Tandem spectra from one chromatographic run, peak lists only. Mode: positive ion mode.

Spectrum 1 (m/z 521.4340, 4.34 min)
1. m/z 59.0675, Int. 12
2. m/z 116.9720, Int. 8
3. m/z 177.0581, Int. 15
4. m/z 195.0400, Int. 13
5. m/z 359.2492, Int. 27
6. m/z 377.2873, Int. 18
7. m/z 401.3334, Int. 11
8. m/z 419.3615, Int. 23
9. m/z 443.3609, Int. 28
10. m/z 461.3541, Int. 8
11. m/z 461.3672, Int. 25
12. m/z 463.3904, Int. 12
13. m/z 503.3763, Int. 34
14. m/z 521.4386, Int. 100

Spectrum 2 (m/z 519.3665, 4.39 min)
1. m/z 59.0645, Int. 11
2. m/z 177.0483, Int. 17
3. m/z 325.1292, Int. 2
4. m/z 347.2898, Int. 7
5. m/z 347.3398, Int. 4
6. m/z 377.2711, Int. 6
7. m/z 458.3380, Int. 3
8. m/z 459.2759, Int. 50
9. m/z 461.3584, Int. 4
10. m/z 501.3590, Int. 44
11. m/z 501.3945, Int. 5
12. m/z 519.3695, Int. 100

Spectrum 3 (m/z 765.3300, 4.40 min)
1. m/z 324.9055, Int. 4
2. m/z 366.9586, Int. 4
3. m/z 427.0131, Int. 88
4. m/z 445.0219, Int. 11
5. m/z 571.2967, Int. 7
6. m/z 765.3306, Int. 100

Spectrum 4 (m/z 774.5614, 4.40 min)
1. m/z 184.0733, Int. 14
2. m/z 633.5045, Int. 1
3. m/z 636.4406, Int. 1
4. m/z 738.5256, Int. 2
5. m/z 756.5558, Int. 36
6. m/z 774.5601, Int. 100

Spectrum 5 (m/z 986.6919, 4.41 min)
1. m/z 293.2118, Int. 10
2. m/z 641.4430, Int. 4
3. m/z 659.4532, Int. 38
4. m/z 829.5447, Int. 2
5. m/z 933.6437, Int. 2
6. m/z 951.6606, Int. 25
7. m/z 968.6793, Int. 3
8. m/z 969.6665, Int. 4
9. m/z 986.6937, Int. 100

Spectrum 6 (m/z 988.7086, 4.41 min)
1. m/z 293.2104, Int. 7
2. m/z 545.3818, Int. 2
3. m/z 641.4401, Int. 2
4. m/z 643.4562, Int. 17
5. m/z 659.4514, Int. 13
6. m/z 660.4562, Int. 3
7. m/z 661.4600, Int. 3
8. m/z 829.5479, Int. 5
9. m/z 835.5676, Int. 2
10. m/z 853.5869, Int. 3
11. m/z 917.6522, Int. 3
12. m/z 935.6596, Int. 16
13. m/z 953.6661, Int. 12
14. m/z 988.7093, Int. 100

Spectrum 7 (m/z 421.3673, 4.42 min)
1. m/z 99.0449, Int. 12
2. m/z 111.0803, Int. 8
3. m/z 155.0691, Int. 6
4. m/z 195.0350, Int. 9
5. m/z 305.3203, Int. 12
6. m/z 323.3364, Int. 24
7. m/z 335.3359, Int. 6
8. m/z 361.3434, Int. 20
9. m/z 375.3770, Int. 11
10. m/z 379.3553, Int. 100
11. m/z 386.3428, Int. 13
12. m/z 403.3129, Int. 8
13. m/z 403.3514, Int. 7
14. m/z 421.3653, Int. 65

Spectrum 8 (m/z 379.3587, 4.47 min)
1. m/z 69.0702, Int. 4
2. m/z 97.0675, Int. 5
3. m/z 149.0230, Int. 25
4. m/z 303.3061, Int. 6
5. m/z 321.3164, Int. 20
6. m/z 338.3417, Int. 100
7. m/z 361.3488, Int. 8
8. m/z 361.3787, Int. 5
9. m/z 379.3577, Int. 36

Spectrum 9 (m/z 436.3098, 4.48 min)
1. m/z 98.9759, Int. 4
2. m/z 153.0545, Int. 8
3. m/z 295.1902, Int. 4
4. m/z 296.1939, Int. 4
5. m/z 324.2260, Int. 7
6. m/z 338.2356, Int. 6
7. m/z 352.2601, Int. 4
8. m/z 366.2726, Int. 6
9. m/z 374.2758, Int. 11
10. m/z 376.2888, Int. 83
11. m/z 380.2903, Int. 6
12. m/z 394.2999, Int. 8
13. m/z 418.3431, Int. 6
14. m/z 436.3106, Int. 100

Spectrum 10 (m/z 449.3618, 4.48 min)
1. m/z 83.0873, Int. 10
2. m/z 183.0830, Int. 22
3. m/z 195.0400, Int. 15
4. m/z 356.0825, Int. 41
5. m/z 379.3567, Int. 100
6. m/z 389.3335, Int. 21
7. m/z 407.3549, Int. 55
8. m/z 421.3647, Int. 44
9. m/z 431.3442, Int. 56
10. m/z 431.3749, Int. 11

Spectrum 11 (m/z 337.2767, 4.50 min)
1. m/z 59.0636, Int. 17
2. m/z 143.1554, Int. 33
3. m/z 149.1372, Int. 7
4. m/z 198.9606, Int. 31
5. m/z 211.1578, Int. 32
6. m/z 214.9550, Int. 40
7. m/z 254.1541, Int. 61
8. m/z 279.0947, Int. 45
9. m/z 321.3119, Int. 98
10. m/z 337.2751, Int. 100

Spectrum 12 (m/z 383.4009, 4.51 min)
1. m/z 67.0545, Int. 4
2. m/z 81.0719, Int. 27
3. m/z 109.0995, Int. 7
4. m/z 155.1150, Int. 13
5. m/z 159.1189, Int. 9
6. m/z 163.1594, Int. 34
7. m/z 229.1619, Int. 20
8. m/z 338.3415, Int. 12
9. m/z 383.4016, Int. 100

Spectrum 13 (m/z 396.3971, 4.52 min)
1. m/z 59.0636, Int. 100
2. m/z 101.0627, Int. 4
3. m/z 149.0223, Int. 21
4. m/z 149.0372, Int. 4
5. m/z 202.0466, Int. 7
6. m/z 338.3409, Int. 18
7. m/z 378.2954, Int. 7
8. m/z 379.2064, Int. 7
9. m/z 396.3946, Int. 19

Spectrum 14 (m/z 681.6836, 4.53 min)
1. m/z 217.0167, Int. 7
2. m/z 344.3501, Int. 100
3. m/z 383.2440, Int. 13
4. m/z 384.2493, Int. 10
5. m/z 491.3727, Int. 7
6. m/z 492.3780, Int. 17
7. m/z 681.6838, Int. 24

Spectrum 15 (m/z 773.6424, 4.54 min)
1. m/z 184.0733, Int. 42
2. m/z 185.0739, Int. 7
3. m/z 376.2916, Int. 13
4. m/z 436.3081, Int. 100
5. m/z 479.3500, Int. 11
6. m/z 685.4253, Int. 19
7. m/z 713.5269, Int. 8
8. m/z 727.5272, Int. 6
9. m/z 755.5079, Int. 15
10. m/z 755.5422, Int. 8
11. m/z 755.5808, Int. 6
12. m/z 771.1341, Int. 7
13. m/z 771.1562, Int. 8
14. m/z 773.6424, Int. 62

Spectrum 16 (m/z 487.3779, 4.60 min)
1. m/z 146.8732, Int. 9
2. m/z 203.0312, Int. 21
3. m/z 221.0484, Int. 8
4. m/z 232.9881, Int. 8
5. m/z 324.9099, Int. 8
6. m/z 427.0123, Int. 38
7. m/z 427.0227, Int. 9
8. m/z 427.3528, Int. 12
9. m/z 445.3726, Int. 32
10. m/z 469.3255, Int. 32
11. m/z 469.3425, Int. 37
12. m/z 469.3640, Int. 94
13. m/z 469.3941, Int. 9
14. m/z 487.3717, Int. 100

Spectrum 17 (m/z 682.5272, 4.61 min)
1. m/z 217.0178, Int. 4
2. m/z 244.1627, Int. 3
3. m/z 337.2765, Int. 10
4. m/z 351.2528, Int. 7
5. m/z 383.2468, Int. 8
6. m/z 491.3750, Int. 5
7. m/z 493.3870, Int. 15
8. m/z 515.4100, Int. 4
9. m/z 547.3997, Int. 5
10. m/z 613.4863, Int. 14
11. m/z 629.5024, Int. 4
12. m/z 647.4938, Int. 5
13. m/z 664.4425, Int. 12
14. m/z 682.5218, Int. 100

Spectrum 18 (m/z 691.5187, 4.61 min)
1. m/z 195.0357, Int. 2
2. m/z 313.2721, Int. 1
3. m/z 435.2263, Int. 1
4. m/z 435.2809, Int. 3
5. m/z 491.3367, Int. 2
6. m/z 573.4842, Int. 2
7. m/z 634.4985, Int. 1
8. m/z 638.4939, Int. 1
9. m/z 673.4327, Int. 1
10. m/z 673.5147, Int. 13
11. m/z 674.4720, Int. 2
12. m/z 689.3060, Int. 2
13. m/z 689.3332, Int. 2
14. m/z 691.5233, Int. 100

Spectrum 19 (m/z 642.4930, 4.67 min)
1. m/z 116.9687, Int. 10
2. m/z 195.0359, Int. 99
3. m/z 196.0394, Int. 23
4. m/z 369.2271, Int. 31
5. m/z 453.3578, Int. 21
6. m/z 467.3738, Int. 22
7. m/z 625.3216, Int. 13
8. m/z 642.4939, Int. 100

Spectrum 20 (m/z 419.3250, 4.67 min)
1. m/z 57.0718, Int. 11
2. m/z 71.0887, Int. 42
3. m/z 85.1031, Int. 27
4. m/z 127.1481, Int. 32
5. m/z 149.0236, Int. 100
6. m/z 167.0352, Int. 8
7. m/z 275.1629, Int. 36
8. m/z 293.1774, Int. 21
9. m/z 401.3318, Int. 7
10. m/z 419.3196, Int. 81

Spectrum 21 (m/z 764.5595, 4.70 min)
1. m/z 143.1556, Int. 69
2. m/z 144.1020, Int. 21
3. m/z 277.2137, Int. 21
4. m/z 467.2957, Int. 21
5. m/z 489.3629, Int. 40
6. m/z 575.4244, Int. 22
7. m/z 579.5278, Int. 86
8. m/z 613.4888, Int. 28
9. m/z 621.3047, Int. 57
10. m/z 623.5085, Int. 54
11. m/z 704.3075, Int. 100
12. m/z 729.5308, Int. 51
13. m/z 746.5458, Int. 58
14. m/z 747.5419, Int. 48

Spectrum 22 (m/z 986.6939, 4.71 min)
1. m/z 275.2006, Int. 2
2. m/z 293.2114, Int. 11
3. m/z 559.3615, Int. 1
4. m/z 641.4432, Int. 5
5. m/z 659.4530, Int. 35
6. m/z 855.5759, Int. 2
7. m/z 933.6469, Int. 5
8. m/z 951.6584, Int. 19
9. m/z 969.6770, Int. 3
10. m/z 986.6929, Int. 100

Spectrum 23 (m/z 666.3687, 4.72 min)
1. m/z 509.1869, Int. 14
2. m/z 565.2499, Int. 8
3. m/z 621.3129, Int. 100
4. m/z 666.3714, Int. 91

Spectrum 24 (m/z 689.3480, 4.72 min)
1. m/z 69.0477, Int. 23
2. m/z 241.2033, Int. 2
3. m/z 335.1836, Int. 2
4. m/z 565.2486, Int. 1
5. m/z 601.3656, Int. 2
6. m/z 621.3126, Int. 16
7. m/z 621.3348, Int. 4
8. m/z 629.3311, Int. 11
9. m/z 647.3392, Int. 3
10. m/z 689.3445, Int. 100

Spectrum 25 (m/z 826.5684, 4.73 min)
1. m/z 184.0746, Int. 41
2. m/z 531.3973, Int. 13
3. m/z 621.2977, Int. 10
4. m/z 621.3176, Int. 8
5. m/z 641.5125, Int. 87
6. m/z 649.4764, Int. 8
7. m/z 654.4667, Int. 9
8. m/z 706.2892, Int. 8
9. m/z 790.5460, Int. 15
10. m/z 791.5773, Int. 18
11. m/z 791.6193, Int. 8
12. m/z 808.5006, Int. 9
13. m/z 808.5836, Int. 100
14. m/z 809.5269, Int. 9

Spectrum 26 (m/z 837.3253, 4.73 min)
1. m/z 217.0179, Int. 26
2. m/z 643.2924, Int. 100
3. m/z 837.3226, Int. 96

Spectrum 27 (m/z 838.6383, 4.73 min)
1. m/z 184.0741, Int. 9
2. m/z 217.0176, Int. 27
3. m/z 509.3886, Int. 11
4. m/z 521.3410, Int. 9
5. m/z 615.4934, Int. 14
6. m/z 643.2913, Int. 24
7. m/z 644.2960, Int. 100
8. m/z 653.5433, Int. 13
9. m/z 655.4857, Int. 8
10. m/z 679.4845, Int. 21
11. m/z 687.5190, Int. 14
12. m/z 785.5921, Int. 14
13. m/z 803.6055, Int. 29
14. m/z 820.6088, Int. 21

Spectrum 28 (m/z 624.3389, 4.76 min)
1. m/z 223.0515, Int. 14
2. m/z 224.0539, Int. 18
3. m/z 225.0559, Int. 11
4. m/z 272.2059, Int. 12
5. m/z 280.1173, Int. 18
6. m/z 281.1214, Int. 16
7. m/z 436.1609, Int. 12
8. m/z 455.1264, Int. 30
9. m/z 456.1335, Int. 23
10. m/z 510.1896, Int. 16
11. m/z 511.1893, Int. 64
12. m/z 512.1933, Int. 100
13. m/z 567.2525, Int. 34
14. m/z 568.2573, Int. 80

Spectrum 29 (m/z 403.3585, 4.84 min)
1. m/z 135.0814, Int. 4
2. m/z 137.0602, Int. 26
3. m/z 147.1162, Int. 4
4. m/z 149.0984, Int. 4
5. m/z 175.1127, Int. 4
6. m/z 179.1069, Int. 4
7. m/z 195.0350, Int. 5
8. m/z 209.1674, Int. 4
9. m/z 231.1752, Int. 4
10. m/z 259.2085, Int. 5
11. m/z 301.2521, Int. 5
12. m/z 385.3467, Int. 24
13. m/z 385.3723, Int. 6
14. m/z 403.3614, Int. 100

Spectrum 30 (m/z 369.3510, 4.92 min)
1. m/z 69.0746, Int. 4
2. m/z 81.0747, Int. 11
3. m/z 95.0838, Int. 5
4. m/z 95.0931, Int. 14
5. m/z 109.1079, Int. 8
6. m/z 135.1231, Int. 9
7. m/z 149.1315, Int. 12
8. m/z 159.1290, Int. 9
9. m/z 175.1434, Int. 10
10. m/z 327.2887, Int. 80
11. m/z 352.3547, Int. 14
12. m/z 352.3633, Int. 14
13. m/z 352.3721, Int. 21
14. m/z 369.3540, Int. 100

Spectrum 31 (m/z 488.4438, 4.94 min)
1. m/z 165.0898, Int. 10
2. m/z 294.1874, Int. 18
3. m/z 320.1464, Int. 14
4. m/z 327.2654, Int. 14
5. m/z 376.2158, Int. 56
6. m/z 403.2899, Int. 11
7. m/z 428.3622, Int. 79
8. m/z 432.2767, Int. 11
9. m/z 446.3586, Int. 11
10. m/z 447.2710, Int. 22
11. m/z 470.3532, Int. 48
12. m/z 470.3697, Int. 89
13. m/z 470.3924, Int. 33
14. m/z 488.4436, Int. 100

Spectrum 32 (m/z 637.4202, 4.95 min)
1. m/z 116.9698, Int. 9
2. m/z 134.9838, Int. 7
3. m/z 195.0360, Int. 49
4. m/z 293.2205, Int. 14
5. m/z 525.1832, Int. 49
6. m/z 557.1530, Int. 10
7. m/z 557.1780, Int. 5
8. m/z 577.3233, Int. 46
9. m/z 581.2335, Int. 95
10. m/z 581.2770, Int. 5
11. m/z 635.3003, Int. 16
12. m/z 637.4257, Int. 100

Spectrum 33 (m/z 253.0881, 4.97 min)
1. m/z 59.0637, Int. 45
2. m/z 116.9684, Int. 78
3. m/z 134.9773, Int. 5
4. m/z 195.0355, Int. 100

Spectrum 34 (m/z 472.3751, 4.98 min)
1. m/z 166.0615, Int. 28
2. m/z 167.0656, Int. 9
3. m/z 432.3614, Int. 100
4. m/z 472.3790, Int. 65

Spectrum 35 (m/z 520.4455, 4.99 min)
1. m/z 59.0666, Int. 15
2. m/z 171.1340, Int. 3
3. m/z 171.1497, Int. 6
4. m/z 282.0555, Int. 7
5. m/z 418.3279, Int. 9
6. m/z 460.3699, Int. 31
7. m/z 502.3410, Int. 20
8. m/z 503.3010, Int. 5
9. m/z 520.4515, Int. 100

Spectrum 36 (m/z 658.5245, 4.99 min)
1. m/z 116.9681, Int. 8
2. m/z 195.0362, Int. 100
3. m/z 196.0392, Int. 21
4. m/z 589.4781, Int. 4
5. m/z 658.5215, Int. 19

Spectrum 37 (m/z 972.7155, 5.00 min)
1. m/z 277.2161, Int. 3
2. m/z 293.2126, Int. 4
3. m/z 627.4614, Int. 11
4. m/z 643.4598, Int. 13
5. m/z 645.4559, Int. 3
6. m/z 659.4436, Int. 3
7. m/z 797.5614, Int. 2
8. m/z 813.5660, Int. 2
9. m/z 819.5813, Int. 2
10. m/z 919.6679, Int. 26
11. m/z 937.6764, Int. 24
12. m/z 954.6832, Int. 3
13. m/z 955.6990, Int. 2
14. m/z 972.7076, Int. 100

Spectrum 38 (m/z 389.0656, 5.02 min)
1. m/z 116.9685, Int. 33
2. m/z 134.9785, Int. 5
3. m/z 195.0361, Int. 100
4. m/z 371.0547, Int. 15
5. m/z 389.0652, Int. 6

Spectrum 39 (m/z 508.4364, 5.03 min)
1. m/z 177.0924, Int. 3
2. m/z 181.0529, Int. 2
3. m/z 190.1268, Int. 6
4. m/z 195.0378, Int. 5
5. m/z 252.2182, Int. 1
6. m/z 263.2393, Int. 3
7. m/z 445.3655, Int. 8
8. m/z 463.3824, Int. 19
9. m/z 467.3467, Int. 4
10. m/z 480.3752, Int. 9
11. m/z 508.4311, Int. 100

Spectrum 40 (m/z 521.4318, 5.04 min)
1. m/z 59.0643, Int. 33
2. m/z 177.0903, Int. 3
3. m/z 195.0438, Int. 4
4. m/z 293.2031, Int. 4
5. m/z 399.3530, Int. 4
6. m/z 401.3329, Int. 8
7. m/z 415.3625, Int. 5
8. m/z 419.3541, Int. 6
9. m/z 431.3747, Int. 6
10. m/z 461.3691, Int. 14
11. m/z 461.4027, Int. 20
12. m/z 503.3995, Int. 6
13. m/z 503.4243, Int. 9
14. m/z 521.4333, Int. 100

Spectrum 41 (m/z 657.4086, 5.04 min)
1. m/z 116.9676, Int. 11
2. m/z 195.0353, Int. 100
3. m/z 657.4099, Int. 28

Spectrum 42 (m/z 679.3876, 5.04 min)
1. m/z 59.0651, Int. 8
2. m/z 217.0181, Int. 38
3. m/z 467.3413, Int. 7
4. m/z 485.3611, Int. 100
5. m/z 507.3706, Int. 14
6. m/z 519.3574, Int. 5
7. m/z 619.2861, Int. 10
8. m/z 619.3130, Int. 5

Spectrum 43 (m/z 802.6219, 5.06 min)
1. m/z 184.0734, Int. 24
2. m/z 508.4014, Int. 5
3. m/z 520.3651, Int. 5
4. m/z 617.5153, Int. 5
5. m/z 784.5853, Int. 100

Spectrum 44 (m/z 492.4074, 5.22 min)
1. m/z 60.0822, Int. 6
2. m/z 71.0471, Int. 3
3. m/z 123.0798, Int. 3
4. m/z 123.1126, Int. 3
5. m/z 133.1030, Int. 12
6. m/z 135.1180, Int. 9
7. m/z 159.1042, Int. 15
8. m/z 195.0341, Int. 18
9. m/z 369.0200, Int. 10
10. m/z 447.3461, Int. 22
11. m/z 492.4071, Int. 100

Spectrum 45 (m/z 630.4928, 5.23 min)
1. m/z 129.0565, Int. 10
2. m/z 215.1253, Int. 5
3. m/z 255.1929, Int. 8
4. m/z 293.2168, Int. 5
5. m/z 341.2690, Int. 96
6. m/z 469.3277, Int. 11
7. m/z 613.4675, Int. 51
8. m/z 630.4902, Int. 100

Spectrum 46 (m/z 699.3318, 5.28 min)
1. m/z 195.0352, Int. 100
2. m/z 487.3613, Int. 14
3. m/z 639.1944, Int. 32
4. m/z 681.4616, Int. 16

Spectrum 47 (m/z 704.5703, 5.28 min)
1. m/z 184.0732, Int. 28
2. m/z 185.0773, Int. 10
3. m/z 186.0780, Int. 9
4. m/z 187.0787, Int. 2
5. m/z 573.5022, Int. 3
6. m/z 686.5731, Int. 1
7. m/z 704.5640, Int. 100

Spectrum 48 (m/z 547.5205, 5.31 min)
1. m/z 133.1044, Int. 2
2. m/z 210.1848, Int. 38
3. m/z 227.2125, Int. 20
4. m/z 305.1371, Int. 2
5. m/z 353.2199, Int. 5
6. m/z 427.0219, Int. 13
7. m/z 487.3155, Int. 6
8. m/z 530.4862, Int. 10
9. m/z 547.5227, Int. 100

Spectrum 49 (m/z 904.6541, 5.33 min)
1. m/z 339.2901, Int. 2
2. m/z 340.2910, Int. 1
3. m/z 341.2955, Int. 2
4. m/z 573.3826, Int. 2
5. m/z 605.5496, Int. 1
6. m/z 625.5142, Int. 6
7. m/z 626.5280, Int. 10
8. m/z 627.5255, Int. 28
9. m/z 835.6027, Int. 2
10. m/z 853.6374, Int. 3
11. m/z 869.6035, Int. 4
12. m/z 886.6579, Int. 2
13. m/z 887.5560, Int. 6
14. m/z 904.6447, Int. 100

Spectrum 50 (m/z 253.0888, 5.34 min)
1. m/z 59.0645, Int. 43
2. m/z 116.9685, Int. 81
3. m/z 134.9786, Int. 5
4. m/z 195.0357, Int. 100
5. m/z 253.0893, Int. 8

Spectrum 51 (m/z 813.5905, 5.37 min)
1. m/z 184.0730, Int. 2
2. m/z 503.3675, Int. 2
3. m/z 519.3745, Int. 2
4. m/z 531.2929, Int. 2
5. m/z 533.3502, Int. 2
6. m/z 601.5244, Int. 2
7. m/z 628.5350, Int. 3
8. m/z 629.4708, Int. 2
9. m/z 699.4604, Int. 2
10. m/z 718.5280, Int. 2
11. m/z 725.4600, Int. 2
12. m/z 795.5746, Int. 14
13. m/z 795.6279, Int. 2
14. m/z 813.5975, Int. 100

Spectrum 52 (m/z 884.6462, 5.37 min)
1. m/z 453.3323, Int. 23
2. m/z 454.3368, Int. 27
3. m/z 539.3985, Int. 19
4. m/z 605.4714, Int. 10
5. m/z 613.4803, Int. 15
6. m/z 699.5342, Int. 100
7. m/z 785.6152, Int. 15
8. m/z 789.5898, Int. 10
9. m/z 831.6229, Int. 15
10. m/z 833.6320, Int. 14
11. m/z 838.5861, Int. 17
12. m/z 848.6127, Int. 17
13. m/z 866.6072, Int. 21
14. m/z 881.7790, Int. 11

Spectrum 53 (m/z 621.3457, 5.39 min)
1. m/z 223.0498, Int. 6
2. m/z 229.0936, Int. 5
3. m/z 243.1766, Int. 5
4. m/z 415.1834, Int. 5
5. m/z 427.0114, Int. 10
6. m/z 453.1261, Int. 11
7. m/z 509.1901, Int. 18
8. m/z 526.2261, Int. 5
9. m/z 561.3681, Int. 11
10. m/z 565.2475, Int. 9
11. m/z 592.4897, Int. 8
12. m/z 593.4982, Int. 42
13. m/z 603.0577, Int. 6
14. m/z 621.3480, Int. 100

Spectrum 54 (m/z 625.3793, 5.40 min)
1. m/z 116.9696, Int. 8
2. m/z 195.0364, Int. 100
3. m/z 339.2914, Int. 4
4. m/z 625.3809, Int. 41

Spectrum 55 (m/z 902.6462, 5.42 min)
1. m/z 339.2891, Int. 7
2. m/z 625.5190, Int. 100
3. m/z 885.5537, Int. 15

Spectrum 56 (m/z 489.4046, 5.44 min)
1. m/z 59.0648, Int. 25
2. m/z 137.0981, Int. 1
3. m/z 153.0526, Int. 1
4. m/z 177.0879, Int. 3
5. m/z 181.0530, Int. 2
6. m/z 219.1345, Int. 1
7. m/z 265.1714, Int. 2
8. m/z 429.3369, Int. 3
9. m/z 429.3717, Int. 6
10. m/z 431.3519, Int. 9
11. m/z 447.3460, Int. 13
12. m/z 447.3698, Int. 3
13. m/z 489.4041, Int. 100

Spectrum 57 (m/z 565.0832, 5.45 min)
1. m/z 195.0348, Int. 26
2. m/z 310.9983, Int. 5
3. m/z 329.0075, Int. 12
4. m/z 371.0538, Int. 100
5. m/z 565.0811, Int. 9

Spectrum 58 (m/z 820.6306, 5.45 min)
1. m/z 184.0724, Int. 13
2. m/z 277.2191, Int. 8
3. m/z 293.2101, Int. 7
4. m/z 339.2921, Int. 13
5. m/z 491.3718, Int. 30
6. m/z 505.3537, Int. 27
7. m/z 613.4800, Int. 29
8. m/z 625.5190, Int. 100
9. m/z 661.4658, Int. 31
10. m/z 761.4650, Int. 7
11. m/z 767.5809, Int. 14
12. m/z 785.5883, Int. 50
13. m/z 802.5971, Int. 35
14. m/z 818.0432, Int. 7

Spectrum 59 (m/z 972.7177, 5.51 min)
1. m/z 277.2152, Int. 1
2. m/z 293.2108, Int. 4
3. m/z 627.4618, Int. 5
4. m/z 643.4593, Int. 5
5. m/z 645.4716, Int. 16
6. m/z 659.4536, Int. 8
7. m/z 837.5890, Int. 1
8. m/z 903.6768, Int. 2
9. m/z 919.6655, Int. 6
10. m/z 921.6843, Int. 2
11. m/z 937.6755, Int. 25
12. m/z 954.6962, Int. 4
13. m/z 955.6838, Int. 4
14. m/z 972.7105, Int. 100

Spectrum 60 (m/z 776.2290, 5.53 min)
1. m/z 223.0637, Int. 6
2. m/z 266.9994, Int. 6
3. m/z 281.0518, Int. 16
4. m/z 297.0833, Int. 5
5. m/z 341.0173, Int. 14
6. m/z 355.0709, Int. 40
7. m/z 371.1024, Int. 39
8. m/z 429.0887, Int. 22
9. m/z 445.1198, Int. 22
10. m/z 503.1099, Int. 16
11. m/z 519.1363, Int. 5
12. m/z 603.5341, Int. 8
13. m/z 741.1984, Int. 14
14. m/z 776.2324, Int. 100

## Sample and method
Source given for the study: Homo sapiens/Rattus norvegicus
Sample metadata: method: QTOF positive mode
Project: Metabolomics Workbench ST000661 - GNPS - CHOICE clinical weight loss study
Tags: Metabolomics Workbench, ST000661, MS analysis
